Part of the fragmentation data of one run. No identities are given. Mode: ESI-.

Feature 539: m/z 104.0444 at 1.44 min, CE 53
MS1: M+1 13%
[57.034   196 / 58.038   618 / 59.019   29 / 104.045   999]

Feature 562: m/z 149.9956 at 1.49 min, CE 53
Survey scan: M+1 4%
[50.746   276 / 55.738   237 / 58.115   260 / 58.259   272 / 59.600   261 / 63.371   241 / 100.794   317 / 106.006   550 / 110.209   340 / 116.042   325 / 149.995   999]

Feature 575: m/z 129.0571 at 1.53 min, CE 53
[62.709   333 / 65.672   375 / 68.563   284 / 75.927   317 / 106.284   357 / 116.391   404 / 120.636   393 / 129.057   999]

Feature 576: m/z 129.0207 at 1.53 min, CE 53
[72.909   741 / 80.021   958 / 85.030   999 / 99.960   797 / 101.062   805]

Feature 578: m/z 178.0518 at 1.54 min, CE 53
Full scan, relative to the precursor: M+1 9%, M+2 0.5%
[132.047   59 / 134.062   978 / 178.052   999]

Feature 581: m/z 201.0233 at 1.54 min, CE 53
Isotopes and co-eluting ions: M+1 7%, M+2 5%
[79.958   388 / 106.044   245 / 121.067   999 / 201.024   477]

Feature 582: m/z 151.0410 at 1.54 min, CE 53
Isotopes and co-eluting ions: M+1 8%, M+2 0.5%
[92.023   53 / 92.028   135 / 93.031   339 / 95.015   240 / 96.018   323 / 108.023   133 / 109.026   434 / 124.013   46 / 136.018   126 / 137.021   999]

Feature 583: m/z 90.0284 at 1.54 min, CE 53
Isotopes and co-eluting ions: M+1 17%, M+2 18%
[72.017   30 / 88.013   17 / 90.029   999]

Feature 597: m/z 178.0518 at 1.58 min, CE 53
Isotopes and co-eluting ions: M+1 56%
[79.958   999 / 98.992   458 / 135.066   611 / 136.840   332]

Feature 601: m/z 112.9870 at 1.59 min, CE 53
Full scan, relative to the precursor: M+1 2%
[68.996   999 / 112.987   42]

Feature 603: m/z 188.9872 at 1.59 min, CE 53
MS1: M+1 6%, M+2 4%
[79.958   116 / 109.026   91 / 109.031   84 / 110.034   999]

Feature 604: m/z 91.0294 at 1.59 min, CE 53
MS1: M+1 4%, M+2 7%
[63.927   11 / 73.018   22 / 89.013   24 / 91.029   999]

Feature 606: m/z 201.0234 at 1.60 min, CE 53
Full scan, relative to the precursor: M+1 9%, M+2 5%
[79.958   340 / 87.009   62 / 108.023   999 / 121.067   49 / 123.047   386]

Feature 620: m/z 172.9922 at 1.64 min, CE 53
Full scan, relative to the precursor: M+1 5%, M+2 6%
[51.909   70 / 62.922   72 / 94.039   999 / 94.941   92]

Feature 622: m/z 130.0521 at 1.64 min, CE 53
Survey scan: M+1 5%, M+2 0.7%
[58.030   276 / 74.025   999 / 86.062   77 / 88.041   391 / 130.052   228]

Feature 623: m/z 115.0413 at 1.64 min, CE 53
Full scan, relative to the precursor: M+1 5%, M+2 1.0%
[51.736   60 / 57.580   63 / 62.597   65 / 71.050   121 / 100.410   75 / 109.238   79 / 115.041   999]

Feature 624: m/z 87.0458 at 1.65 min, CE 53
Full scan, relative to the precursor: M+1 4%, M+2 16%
[69.035   84 / 87.046   999]

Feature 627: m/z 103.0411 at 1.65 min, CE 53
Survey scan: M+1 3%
[57.034   826 / 59.014   450 / 73.030   325 / 103.041   999]

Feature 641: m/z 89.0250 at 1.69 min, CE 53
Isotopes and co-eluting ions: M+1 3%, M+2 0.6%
[71.014   26 / 87.009   21 / 89.025   999]

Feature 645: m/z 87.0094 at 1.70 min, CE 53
[66.453   146 / 69.035   564 / 71.497   162 / 87.009   999]

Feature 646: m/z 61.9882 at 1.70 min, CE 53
[61.988   999]

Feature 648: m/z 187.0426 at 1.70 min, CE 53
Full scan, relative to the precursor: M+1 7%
[79.958   35 / 107.052   66 / 115.022   999 / 187.043   740]

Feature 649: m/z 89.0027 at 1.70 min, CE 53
[71.014   999 / 87.009   671]

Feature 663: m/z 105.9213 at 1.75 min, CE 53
[54.075   420 / 61.907   339 / 63.889   402 / 105.922   999]

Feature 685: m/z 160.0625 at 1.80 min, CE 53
[84.119   643 / 88.041   999 / 104.015   691 / 160.062   987]

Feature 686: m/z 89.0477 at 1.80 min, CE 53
[71.014   999 / 87.009   619]

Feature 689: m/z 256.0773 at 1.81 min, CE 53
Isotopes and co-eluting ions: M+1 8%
[54.488   830 / 60.051   702 / 76.703   791 / 87.681   845 / 93.466   884 / 94.214   858 / 96.464   901 / 142.323   897 / 249.571   999]

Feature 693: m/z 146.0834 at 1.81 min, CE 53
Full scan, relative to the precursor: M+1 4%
[55.054   183 / 71.050   655 / 85.937   196 / 146.083   999]

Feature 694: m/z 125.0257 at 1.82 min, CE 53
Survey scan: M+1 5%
[55.957   95 / 66.092   118 / 69.035   186 / 94.060   126 / 95.936   113 / 125.025   999]

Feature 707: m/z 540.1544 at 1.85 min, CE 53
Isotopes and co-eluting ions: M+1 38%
[91.973   999 / 126.122   653 / 166.939   756 / 186.081   727 / 186.098   837 / 292.960   791 / 358.719   795]

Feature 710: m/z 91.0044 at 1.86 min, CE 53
[62.296   773 / 68.916   697 / 81.423   999]

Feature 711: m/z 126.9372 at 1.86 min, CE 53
[54.216   193 / 67.074   229 / 82.947   999]

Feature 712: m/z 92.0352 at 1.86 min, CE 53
[61.264   154 / 63.338   139 / 65.819   148 / 67.333   136 / 92.035   999]

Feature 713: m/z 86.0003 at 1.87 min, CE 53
[51.173   147 / 56.731   129 / 80.628   150 / 86.000   999]

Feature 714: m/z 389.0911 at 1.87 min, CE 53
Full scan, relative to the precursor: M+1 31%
[79.958   999 / 80.966   121 / 120.901   74 / 137.026   142 / 235.099   130 / 285.879   84 / 389.092   345]

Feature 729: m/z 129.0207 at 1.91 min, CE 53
[84.944   188 / 85.030   999 / 101.025   326 / 120.886   174 / 129.021   511]

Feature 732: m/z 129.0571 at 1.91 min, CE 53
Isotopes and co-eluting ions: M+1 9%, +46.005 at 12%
[84.943   240 / 85.030   999 / 91.973   230 / 101.052   194 / 129.057   464]

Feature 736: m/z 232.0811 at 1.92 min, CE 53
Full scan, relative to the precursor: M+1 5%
[74.025   999 / 75.028   215 / 147.065   36 / 152.045   53 / 232.081   85]

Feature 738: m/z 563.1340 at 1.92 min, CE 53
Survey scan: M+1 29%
[58.962   294 / 75.938   282 / 76.015   301 / 91.976   886 / 93.035   362 / 119.052   675 / 121.031   991 / 210.870   359 / 241.088   527 / 321.045   999 / 348.928   329]

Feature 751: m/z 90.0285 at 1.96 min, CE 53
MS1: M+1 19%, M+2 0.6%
[50.019   9 / 62.557   10 / 69.622   10 / 72.017   27 / 90.028   999]

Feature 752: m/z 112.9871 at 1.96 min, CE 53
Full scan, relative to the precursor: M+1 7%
[57.955   57 / 68.996   999 / 112.987   103]

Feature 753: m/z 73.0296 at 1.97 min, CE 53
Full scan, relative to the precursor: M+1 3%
[55.019   168 / 73.030   999]

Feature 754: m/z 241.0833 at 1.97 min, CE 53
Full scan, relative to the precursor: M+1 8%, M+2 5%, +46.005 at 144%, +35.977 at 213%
[54.053   204 / 58.060   199 / 79.018   287 / 91.973   387 / 161.023   370 / 173.180   276 / 202.823   267 / 220.767   265 / 241.084   999]

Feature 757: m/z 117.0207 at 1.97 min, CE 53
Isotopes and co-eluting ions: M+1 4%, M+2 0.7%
[56.022   81 / 67.956   95 / 73.030   262 / 74.033   999]

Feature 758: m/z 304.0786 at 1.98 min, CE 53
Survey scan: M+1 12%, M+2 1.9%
[53.536   58 / 54.274   69 / 54.545   58 / 59.258   65 / 61.988   999 / 75.402   66 / 94.741   69 / 99.354   71 / 118.217   70 / 145.557   63 / 149.815   74]

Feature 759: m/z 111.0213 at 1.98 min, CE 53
[53.498   39 / 58.629   46 / 92.244   44 / 94.645   48 / 111.022   999]

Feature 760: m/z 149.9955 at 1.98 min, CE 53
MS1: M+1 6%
[91.797   365 / 106.006   614 / 118.951   360 / 149.996   999]

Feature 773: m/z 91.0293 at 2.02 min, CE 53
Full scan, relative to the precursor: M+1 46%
[60.397   56 / 62.280   61 / 74.992   58 / 91.029   999]

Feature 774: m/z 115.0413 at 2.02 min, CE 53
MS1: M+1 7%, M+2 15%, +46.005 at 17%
[53.717   754 / 56.374   736 / 56.731   828 / 71.014   999 / 84.847   878 / 85.399   972]

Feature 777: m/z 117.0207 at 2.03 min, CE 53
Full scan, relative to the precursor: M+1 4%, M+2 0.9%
[55.019   154 / 55.392   138 / 70.659   158 / 73.030   999 / 75.034   982 / 76.563   196 / 98.847   183 / 112.352   181]

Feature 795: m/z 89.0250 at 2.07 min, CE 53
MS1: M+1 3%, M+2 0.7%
[71.014   25 / 87.009   17 / 89.025   999]

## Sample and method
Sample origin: Rattus norvegicus
Instrument: Thermo Q Exactive Orbitrap
Study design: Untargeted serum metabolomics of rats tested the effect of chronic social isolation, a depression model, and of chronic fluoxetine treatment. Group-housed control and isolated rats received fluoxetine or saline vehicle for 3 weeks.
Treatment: fluoxetine
Health: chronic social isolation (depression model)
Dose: 15 mg/kg/day
Time: 3 weeks treatment
Material: serum
Study: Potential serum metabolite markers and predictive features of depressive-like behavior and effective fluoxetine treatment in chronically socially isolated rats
